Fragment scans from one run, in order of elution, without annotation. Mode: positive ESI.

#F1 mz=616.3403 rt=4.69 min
<pre>
148.073[124]
180.102[531]
181.106[73]
202.084[594]
203.087[55]
224.060[45]
242.070[47]
305.186[163]
315.169[999]
316.172[101]
327.166[239]
349.144[65]
367.155[148]
456.219[42]
</pre>

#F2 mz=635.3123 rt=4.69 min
<pre>
180.103[294]
224.059[310]
236.056[173]
242.071[235]
254.070[161]
331.134[189]
349.142[520]
350.145[111]
367.155[767]
385.145[106]
456.215[214]
510.230[200]
511.236[96]
635.316[999]
</pre>

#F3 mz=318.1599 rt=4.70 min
<pre>
120.083[37]
121.088[40]
149.060[101]
180.102[999]
181.104[98]
206.049[98]
224.058[166]
240.056[35]
242.069[200]
</pre>

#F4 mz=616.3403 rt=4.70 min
<pre>
148.074[171]
180.102[594]
181.109[55]
202.084[673]
224.059[51]
305.187[185]
315.169[999]
316.170[137]
327.168[335]
328.169[47]
349.141[99]
367.153[128]
456.213[44]
510.228[50]
</pre>

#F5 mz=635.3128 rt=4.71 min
<pre>
180.102[264]
206.047[142]
224.059[258]
242.070[151]
305.181[90]
331.132[121]
349.140[480]
350.145[144]
367.153[999]
368.154[174]
456.217[266]
510.229[293]
511.228[82]
635.314[910]
</pre>

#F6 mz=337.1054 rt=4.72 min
<pre>
120.080[24]
126.094[26]
180.102[463]
181.107[51]
206.049[58]
224.059[146]
240.053[31]
242.071[87]
318.161[138]
318.665[20]
337.105[999]
</pre>

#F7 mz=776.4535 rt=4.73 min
<pre>
180.103[650]
181.109[40]
194.121[40]
303.172[91]
305.187[261]
306.184[45]
359.197[217]
472.282[38]
484.226[54]
484.281[999]
485.286[207]
486.289[112]
635.317[52]
776.465[80]
</pre>

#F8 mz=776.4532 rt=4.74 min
<pre>
180.103[835]
181.105[129]
303.172[76]
305.188[277]
306.189[57]
342.066[44]
359.194[305]
360.201[49]
472.274[47]
484.282[999]
485.284[232]
486.285[78]
636.321[42]
776.460[68]
</pre>

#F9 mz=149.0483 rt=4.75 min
<pre>
91.057[93]
105.033[999]
114.998[109]
130.966[175]
</pre>

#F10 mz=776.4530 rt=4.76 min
<pre>
180.102[999]
181.103[130]
182.111[71]
299.183[64]
303.175[108]
305.188[155]
359.196[320]
484.278[893]
485.284[392]
655.602[60]
665.099[64]
677.257[66]
773.398[74]
776.463[185]
</pre>

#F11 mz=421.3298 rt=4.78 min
<pre>
109.103[154]
152.998[128]
180.105[125]
225.157[131]
268.211[134]
349.285[154]
365.141[131]
367.302[245]
368.307[162]
385.314[999]
386.316[390]
403.322[640]
404.323[373]
419.272[117]
</pre>

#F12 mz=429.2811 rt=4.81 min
<pre>
180.073[89]
233.189[75]
278.006[89]
290.212[75]
295.271[83]
306.707[103]
318.153[80]
319.257[97]
342.676[75]
353.183[89]
357.164[114]
393.271[75]
407.977[80]
429.282[999]
</pre>

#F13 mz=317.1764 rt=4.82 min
<pre>
105.033[73]
134.071[40]
149.060[999]
150.064[175]
151.077[51]
179.071[232]
180.104[84]
219.103[56]
242.077[30]
317.174[614]
</pre>

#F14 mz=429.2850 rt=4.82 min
<pre>
167.009[70]
179.138[77]
180.110[77]
206.172[100]
208.152[84]
247.137[93]
259.094[74]
322.118[79]
333.110[77]
341.128[91]
368.194[79]
394.658[84]
412.345[74]
429.284[999]
</pre>

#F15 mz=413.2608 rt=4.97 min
<pre>
124.123[790]
125.094[860]
129.061[627]
159.101[581]
173.131[604]
197.063[743]
207.031[860]
209.035[604]
213.053[627]
224.072[790]
295.090[883]
308.917[674]
345.143[836]
394.386[999]
</pre>

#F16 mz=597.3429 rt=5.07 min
<pre>
162.057[67]
166.087[84]
167.092[59]
180.102[999]
181.106[75]
285.162[94]
303.176[97]
305.185[457]
345.182[423]
346.182[156]
470.265[548]
471.266[221]
595.293[120]
595.351[990]
</pre>

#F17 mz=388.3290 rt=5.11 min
<pre>
129.090[575]
135.119[712]
149.130[547]
173.135[356]
175.148[719]
201.165[397]
215.179[527]
217.196[431]
229.194[370]
255.210[431]
351.309[869]
352.320[500]
369.313[999]
388.326[534]
</pre>

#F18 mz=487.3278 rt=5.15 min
<pre>
76.099[116]
134.086[116]
156.009[113]
180.088[160]
237.142[110]
275.256[116]
313.279[401]
314.273[103]
445.283[119]
467.281[97]
469.040[97]
469.256[110]
471.344[197]
487.324[999]
</pre>

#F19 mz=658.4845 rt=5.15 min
<pre>
117.069[109]
117.091[999]
175.134[723]
187.135[106]
233.176[303]
291.220[112]
331.077[106]
335.155[140]
337.102[140]
350.259[123]
403.282[130]
409.307[112]
425.310[116]
441.000[133]
</pre>

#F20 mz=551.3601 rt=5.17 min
<pre>
134.092[62]
136.113[479]
137.111[76]
180.102[662]
181.106[78]
259.180[999]
260.185[153]
302.192[55]
303.173[56]
305.185[404]
306.185[91]
426.277[178]
549.329[60]
551.355[122]
</pre>

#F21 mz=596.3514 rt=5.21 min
<pre>
166.088[77]
180.103[999]
181.107[183]
285.165[130]
305.187[270]
306.197[85]
345.182[654]
346.187[346]
470.195[66]
470.263[628]
471.259[173]
472.266[78]
593.376[84]
596.356[626]
</pre>

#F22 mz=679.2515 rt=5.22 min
<pre>
120.079[66]
145.009[74]
177.159[64]
296.783[78]
337.106[402]
338.107[150]
345.686[86]
365.101[64]
365.136[999]
366.141[344]
548.105[64]
583.024[64]
592.084[78]
677.497[78]
</pre>

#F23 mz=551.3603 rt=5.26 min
<pre>
136.112[246]
137.116[37]
180.069[38]
180.102[999]
181.107[115]
259.180[463]
260.184[127]
261.194[36]
305.186[359]
306.192[52]
426.277[71]
427.273[37]
551.359[85]
</pre>

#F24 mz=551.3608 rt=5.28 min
<pre>
136.112[187]
180.103[999]
181.105[110]
259.181[381]
260.184[82]
261.198[119]
301.192[34]
305.187[393]
306.191[67]
426.271[65]
551.355[47]
</pre>

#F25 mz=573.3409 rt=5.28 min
<pre>
148.075[394]
180.100[156]
202.084[894]
259.135[126]
281.164[136]
283.178[217]
315.169[999]
316.172[194]
327.170[768]
328.176[173]
330.108[143]
524.374[136]
571.366[204]
573.338[958]
</pre>

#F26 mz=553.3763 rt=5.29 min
<pre>
126.093[46]
136.113[187]
180.102[999]
181.107[115]
259.180[197]
260.185[43]
261.196[374]
262.199[34]
305.187[512]
306.188[117]
553.375[104]
</pre>

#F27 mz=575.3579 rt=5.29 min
<pre>
86.099[90]
148.075[172]
201.831[83]
202.083[361]
203.089[104]
283.174[99]
315.115[80]
315.166[475]
316.166[161]
327.171[203]
410.327[97]
572.350[139]
573.343[255]
575.358[999]
</pre>

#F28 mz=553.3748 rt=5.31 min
<pre>
136.113[224]
180.103[999]
181.106[117]
259.180[111]
260.185[57]
261.196[338]
262.200[103]
305.186[413]
306.190[147]
426.273[31]
551.369[36]
553.377[93]
</pre>

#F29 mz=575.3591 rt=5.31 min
<pre>
183.035[102]
202.085[390]
238.274[96]
261.120[169]
283.968[96]
315.164[393]
327.171[128]
349.673[118]
371.161[96]
467.787[131]
512.933[105]
565.308[99]
573.330[214]
575.358[999]
</pre>

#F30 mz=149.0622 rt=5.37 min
<pre>
84.960[30]
90.950[33]
105.034[268]
106.037[24]
107.065[35]
118.069[48]
149.060[999]
</pre>

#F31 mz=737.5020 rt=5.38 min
<pre>
168.055[26]
243.046[25]
324.651[28]
337.113[39]
385.008[25]
434.165[25]
442.137[25]
447.212[28]
542.792[26]
612.843[26]
647.762[26]
735.448[32]
735.496[34]
737.507[999]
</pre>

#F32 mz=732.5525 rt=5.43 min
<pre>
86.060[226]
117.090[766]
140.070[262]
175.132[394]
176.141[277]
184.077[445]
233.179[277]
288.156[335]
359.201[277]
361.152[219]
440.292[299]
715.520[335]
730.484[219]
732.553[999]
</pre>

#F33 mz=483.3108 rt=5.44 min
<pre>
149.095[134]
166.090[86]
180.102[124]
186.092[76]
261.180[76]
290.240[81]
308.303[105]
313.271[355]
333.242[148]
337.107[138]
351.923[81]
467.209[76]
481.293[126]
483.310[999]
</pre>

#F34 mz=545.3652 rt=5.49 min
<pre>
143.085[109]
150.022[97]
165.037[82]
169.068[91]
241.099[88]
256.131[97]
258.092[109]
384.962[91]
409.228[103]
467.292[88]
480.925[97]
493.035[94]
517.787[94]
545.368[999]
</pre>

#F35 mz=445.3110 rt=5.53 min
<pre>
145.133[165]
274.254[127]
331.306[110]
335.664[120]
337.183[117]
382.015[106]
424.843[106]
427.261[127]
427.348[120]
429.291[127]
443.211[137]
443.262[223]
443.344[117]
445.313[999]
</pre>

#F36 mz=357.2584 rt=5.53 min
<pre>
110.848[70]
119.033[56]
121.102[46]
157.112[40]
163.079[85]
166.078[41]
212.160[56]
217.198[37]
219.213[48]
271.130[55]
341.253[38]
355.288[168]
355.355[45]
357.262[999]
</pre>

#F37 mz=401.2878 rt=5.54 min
<pre>
84.080[31]
179.019[34]
189.101[39]
213.126[33]
215.169[40]
253.105[48]
262.931[47]
286.053[40]
310.056[30]
351.682[34]
385.262[31]
399.195[35]
399.316[119]
401.286[999]
</pre>

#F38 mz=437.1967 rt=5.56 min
<pre>
113.133[52]
185.031[49]
209.121[69]
224.835[49]
250.949[58]
267.206[55]
268.262[172]
273.122[51]
299.258[999]
300.266[133]
373.125[61]
379.220[95]
422.267[77]
437.191[147]
</pre>

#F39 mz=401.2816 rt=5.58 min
<pre>
81.071[812]
115.038[583]
134.998[458]
136.009[541]
163.114[562]
169.106[583]
169.130[729]
175.109[895]
179.170[500]
223.093[625]
274.956[646]
339.227[458]
394.234[583]
399.307[999]
</pre>

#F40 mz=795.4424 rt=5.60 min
<pre>
238.109[49]
279.100[44]
302.300[49]
337.104[999]
337.169[61]
338.111[453]
365.138[45]
374.088[45]
479.327[41]
484.249[77]
615.043[58]
617.330[102]
702.262[41]
755.116[44]
</pre>

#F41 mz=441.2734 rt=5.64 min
<pre>
155.012[30]
216.065[104]
268.266[147]
299.259[999]
300.263[128]
301.269[32]
379.219[89]
422.270[115]
423.274[34]
</pre>

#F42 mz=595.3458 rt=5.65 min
<pre>
180.102[494]
221.135[86]
256.117[86]
305.184[136]
337.104[99]
344.169[95]
345.181[873]
346.186[113]
347.178[99]
460.779[80]
470.263[507]
471.269[198]
593.324[95]
595.351[999]
</pre>

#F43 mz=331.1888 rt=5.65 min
<pre>
77.006[49]
105.033[158]
111.003[46]
125.095[38]
127.081[44]
135.013[38]
149.060[999]
150.061[76]
180.962[58]
229.000[54]
299.183[40]
310.209[46]
315.237[58]
331.188[138]
</pre>

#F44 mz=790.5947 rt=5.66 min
<pre>
311.138[214]
327.182[207]
334.180[228]
337.110[999]
365.165[200]
488.308[257]
607.196[207]
618.275[264]
658.405[264]
716.547[200]
729.354[264]
750.474[207]
756.452[243]
790.593[863]
</pre>

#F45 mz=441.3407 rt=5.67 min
<pre>
89.059[40]
142.025[36]
199.149[40]
216.060[55]
268.260[122]
269.267[79]
299.203[54]
299.259[999]
300.262[209]
379.227[72]
411.334[36]
422.268[141]
423.270[36]
424.370[40]
</pre>

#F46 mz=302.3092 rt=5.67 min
<pre>
82.065[77]
109.103[176]
113.058[70]
240.266[75]
250.154[72]
254.284[313]
265.255[91]
266.283[207]
267.144[79]
282.278[505]
284.249[104]
284.297[999]
285.297[219]
300.287[188]
</pre>

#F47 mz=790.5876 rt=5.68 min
<pre>
117.088[464]
184.071[605]
316.984[293]
337.113[515]
345.048[313]
384.005[282]
409.230[282]
453.145[323]
468.133[282]
487.521[353]
770.585[343]
774.515[293]
787.258[303]
790.589[999]
</pre>

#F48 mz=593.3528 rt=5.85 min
<pre>
87.045[128]
180.102[459]
181.105[125]
271.140[153]
285.159[155]
299.143[735]
300.144[153]
301.151[668]
305.183[189]
345.183[999]
346.183[226]
470.263[810]
471.269[148]
590.395[123]
</pre>

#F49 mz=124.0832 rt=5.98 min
<pre>
99.945[38]
124.087[999]
</pre>

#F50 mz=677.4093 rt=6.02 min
<pre>
172.947[94]
183.071[128]
219.885[106]
249.190[103]
330.285[118]
337.106[510]
365.076[94]
365.135[999]
366.041[112]
366.137[264]
459.223[103]
538.519[128]
639.314[97]
677.403[440]
</pre>

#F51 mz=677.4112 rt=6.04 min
<pre>
337.103[547]
338.112[105]
365.136[999]
366.138[109]
367.151[70]
519.306[97]
536.553[72]
559.009[68]
631.405[154]
659.354[121]
674.250[82]
675.400[86]
675.464[132]
677.403[574]
</pre>

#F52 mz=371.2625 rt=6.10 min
<pre>
81.069[102]
132.012[32]
140.964[37]
147.115[32]
189.167[50]
216.120[39]
235.170[113]
237.160[36]
242.170[32]
249.197[36]
271.142[36]
339.217[53]
369.339[54]
371.262[999]
</pre>

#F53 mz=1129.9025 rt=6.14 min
<pre>
149.128[67]
177.163[75]
195.140[155]
237.182[90]
249.179[90]
323.285[62]
341.285[136]
359.295[999]
360.294[235]
361.296[55]
735.590[82]
736.600[81]
753.601[421]
754.607[254]
</pre>

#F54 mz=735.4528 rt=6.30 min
<pre>
133.083[141]
148.090[106]
158.041[85]
184.072[192]
241.111[85]
313.008[91]
548.337[97]
597.142[91]
641.695[103]
687.068[97]
689.451[156]
690.444[130]
732.543[118]
735.454[999]
</pre>

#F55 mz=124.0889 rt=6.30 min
<pre>
83.060[23]
100.023[30]
124.086[999]
</pre>

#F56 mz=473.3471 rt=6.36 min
<pre>
121.062[85]
126.099[109]
153.008[82]
157.127[90]
225.128[82]
245.299[95]
301.267[87]
323.666[80]
337.278[111]
345.235[103]
431.220[87]
433.227[119]
461.789[90]
473.342[999]
</pre>

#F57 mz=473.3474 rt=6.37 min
<pre>
84.082[64]
123.114[59]
142.970[66]
146.112[80]
155.012[59]
207.131[64]
226.227[57]
260.997[71]
299.271[71]
390.139[77]
437.043[64]
470.319[112]
471.333[118]
473.343[999]
</pre>

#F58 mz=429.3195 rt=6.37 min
<pre>
121.074[70]
140.069[67]
146.040[67]
149.067[86]
177.162[60]
213.110[60]
213.189[65]
245.223[63]
295.141[63]
340.218[67]
400.703[72]
427.126[86]
427.358[107]
429.321[999]
</pre>

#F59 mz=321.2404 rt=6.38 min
<pre>
121.077[98]
123.119[76]
129.093[65]
170.967[68]
196.859[76]
237.172[68]
242.160[128]
249.120[93]
261.147[79]
278.116[85]
300.106[85]
304.237[74]
319.172[177]
321.238[999]
</pre>

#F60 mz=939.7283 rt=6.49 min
<pre>
343.223[999]
344.227[158]
641.476[266]
642.478[125]
</pre>

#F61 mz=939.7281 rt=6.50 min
<pre>
343.222[999]
344.231[191]
355.220[39]
373.224[37]
639.436[34]
641.475[201]
642.483[137]
</pre>

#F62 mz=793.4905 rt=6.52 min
<pre>
180.101[63]
184.071[66]
297.141[51]
299.256[59]
337.105[120]
343.211[49]
354.855[51]
493.255[96]
498.254[51]
609.373[57]
747.495[184]
748.460[66]
790.596[57]
793.495[999]
</pre>

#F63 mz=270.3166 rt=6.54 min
<pre>
99.118[46]
141.089[35]
179.107[46]
180.116[40]
185.091[50]
208.812[62]
211.046[52]
211.978[49]
226.037[71]
228.113[33]
230.139[56]
249.166[49]
251.173[35]
270.318[999]
</pre>

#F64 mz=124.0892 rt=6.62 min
<pre>
83.059[17]
84.043[56]
93.047[20]
107.061[55]
124.088[999]
</pre>

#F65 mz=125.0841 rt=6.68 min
<pre>
77.040[266]
84.961[308]
107.059[330]
109.061[181]
125.086[999]
</pre>

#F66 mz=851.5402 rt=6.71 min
<pre>
87.049[84]
183.062[69]
204.099[67]
260.958[86]
337.103[71]
519.260[63]
551.941[65]
564.953[82]
574.359[67]
603.425[63]
805.540[130]
806.573[73]
847.508[69]
851.538[999]
</pre>

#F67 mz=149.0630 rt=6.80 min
<pre>
77.039[32]
105.033[202]
134.071[46]
149.060[999]
</pre>

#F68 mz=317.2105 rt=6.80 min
<pre>
79.051[44]
105.034[58]
124.088[34]
130.064[33]
148.977[43]
149.060[999]
150.065[142]
175.114[38]
188.142[40]
207.106[40]
249.057[33]
296.171[36]
306.145[36]
317.209[328]
</pre>

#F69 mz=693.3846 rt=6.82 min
<pre>
184.079[76]
185.041[115]
198.980[69]
308.284[78]
337.117[80]
353.089[72]
534.524[78]
549.497[93]
552.538[418]
553.549[199]
554.549[87]
585.328[295]
586.333[126]
693.384[999]
</pre>

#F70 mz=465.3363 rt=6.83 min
<pre>
149.098[98]
155.011[79]
207.033[58]
223.065[135]
225.044[223]
233.159[82]
267.000[77]
292.297[93]
299.061[134]
306.124[65]
375.222[79]
445.340[81]
463.281[99]
465.334[999]
</pre>

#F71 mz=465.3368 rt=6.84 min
<pre>
121.016[70]
156.085[98]
168.106[115]
173.035[77]
189.161[85]
223.063[184]
225.037[85]
230.100[75]
299.062[90]
327.293[132]
355.079[90]
407.334[87]
463.278[141]
465.338[999]
</pre>

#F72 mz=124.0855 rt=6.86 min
<pre>
82.940[15]
83.061[38]
84.044[41]
124.087[999]
</pre>

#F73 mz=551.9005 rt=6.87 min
<pre>
117.086[941]
145.084[615]
149.136[615]
157.088[596]
189.902[787]
215.127[711]
269.157[576]
327.100[576]
327.203[653]
337.103[845]
348.271[730]
412.157[730]
548.415[999]
550.246[615]
</pre>

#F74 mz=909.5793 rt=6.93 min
<pre>
136.926[94]
152.010[78]
253.939[62]
304.921[55]
464.316[62]
465.543[60]
499.262[59]
863.574[176]
864.578[156]
865.568[96]
905.560[74]
905.647[219]
906.617[78]
909.578[999]
</pre>

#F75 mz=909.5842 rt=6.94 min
<pre>
134.989[39]
173.132[76]
205.048[55]
211.973[40]
817.573[40]
863.561[49]
863.594[62]
864.605[46]
905.575[58]
905.646[110]
906.470[43]
906.632[89]
906.655[98]
909.580[999]
</pre>

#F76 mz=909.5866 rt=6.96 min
<pre>
237.034[60]
254.107[60]
369.164[60]
392.937[60]
480.185[62]
549.732[64]
603.353[77]
741.313[64]
775.528[64]
822.853[68]
863.569[62]
905.535[71]
905.618[103]
909.577[999]
</pre>

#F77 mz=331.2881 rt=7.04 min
<pre>
83.085[68]
85.103[56]
95.089[97]
105.036[103]
111.115[65]
113.098[63]
124.082[62]
149.061[999]
149.096[62]
236.878[55]
239.243[130]
290.218[82]
313.273[287]
329.160[56]
</pre>

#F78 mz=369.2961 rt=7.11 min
<pre>
99.044[75]
119.055[85]
132.014[78]
147.108[91]
167.072[102]
195.139[95]
214.052[88]
216.984[78]
223.093[88]
253.928[122]
349.178[91]
367.136[268]
367.165[129]
369.298[999]
</pre>

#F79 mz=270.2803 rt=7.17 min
<pre>
88.076[42]
101.060[64]
136.051[51]
148.088[45]
191.186[40]
210.072[53]
226.985[47]
230.146[57]
235.197[38]
239.119[44]
252.150[44]
255.079[64]
265.255[45]
270.282[999]
</pre>

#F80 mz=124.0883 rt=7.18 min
<pre>
83.062[18]
102.955[15]
124.088[999]
</pre>

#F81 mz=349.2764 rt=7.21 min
<pre>
136.092[83]
137.133[80]
149.138[71]
158.969[77]
177.055[66]
205.056[66]
219.175[66]
225.164[68]
285.044[66]
293.210[240]
331.279[157]
335.288[66]
347.219[68]
349.279[999]
</pre>

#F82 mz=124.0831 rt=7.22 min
<pre>
83.064[894]
107.061[999]
</pre>

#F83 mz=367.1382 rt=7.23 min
<pre>
99.041[47]
161.093[46]
163.075[44]
203.023[38]
220.927[38]
233.113[46]
240.041[39]
242.945[39]
259.232[44]
294.156[41]
297.941[38]
324.208[68]
365.141[999]
365.326[44]
</pre>

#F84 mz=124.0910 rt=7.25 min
<pre>
83.059[30]
84.043[8]
96.927[14]
107.062[8]
124.088[999]
</pre>

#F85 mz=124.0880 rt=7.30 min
<pre>
83.061[9]
95.086[15]
107.061[15]
124.088[999]
</pre>

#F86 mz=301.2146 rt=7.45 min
<pre>
89.064[10]
145.104[7]
238.228[10]
239.240[18]
240.244[48]
241.244[9]
257.249[52]
258.254[140]
259.258[16]
275.253[13]
276.259[50]
277.268[10]
283.289[7]
301.214[999]
</pre>

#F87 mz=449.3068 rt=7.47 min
<pre>
87.976[11]
139.039[12]
148.010[19]
148.051[12]
169.011[11]
190.022[20]
191.017[59]
229.160[17]
243.149[10]
291.156[12]
299.236[29]
447.289[38]
447.344[18]
449.306[999]
</pre>

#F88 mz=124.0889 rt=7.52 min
<pre>
83.060[21]
84.046[13]
107.060[8]
116.972[10]
124.088[999]
</pre>

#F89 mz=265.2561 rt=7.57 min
<pre>
89.059[93]
103.079[131]
109.105[79]
111.117[96]
121.103[117]
125.093[96]
135.116[114]
137.139[96]
148.001[79]
151.147[107]
156.892[96]
162.911[65]
205.133[93]
265.254[999]
</pre>

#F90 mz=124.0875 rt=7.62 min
<pre>
84.050[8]
124.088[999]
</pre>

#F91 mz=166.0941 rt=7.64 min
<pre>
80.952[43]
83.061[35]
84.046[80]
102.970[45]
109.103[31]
114.067[38]
123.081[58]
124.088[999]
125.073[86]
140.018[58]
150.070[46]
</pre>

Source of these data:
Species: Homo sapiens
Acquired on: impact
Preparation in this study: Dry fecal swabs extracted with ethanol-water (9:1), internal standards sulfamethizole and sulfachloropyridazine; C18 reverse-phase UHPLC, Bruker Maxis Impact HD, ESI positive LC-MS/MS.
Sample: extract: ethanol-water (9:1); method: C18 reverse phase, ESI positive, Maxis Impact HD; clinical group: healthy; time: day 18; material: feces
Dataset: Malawi Legume Study
Accession: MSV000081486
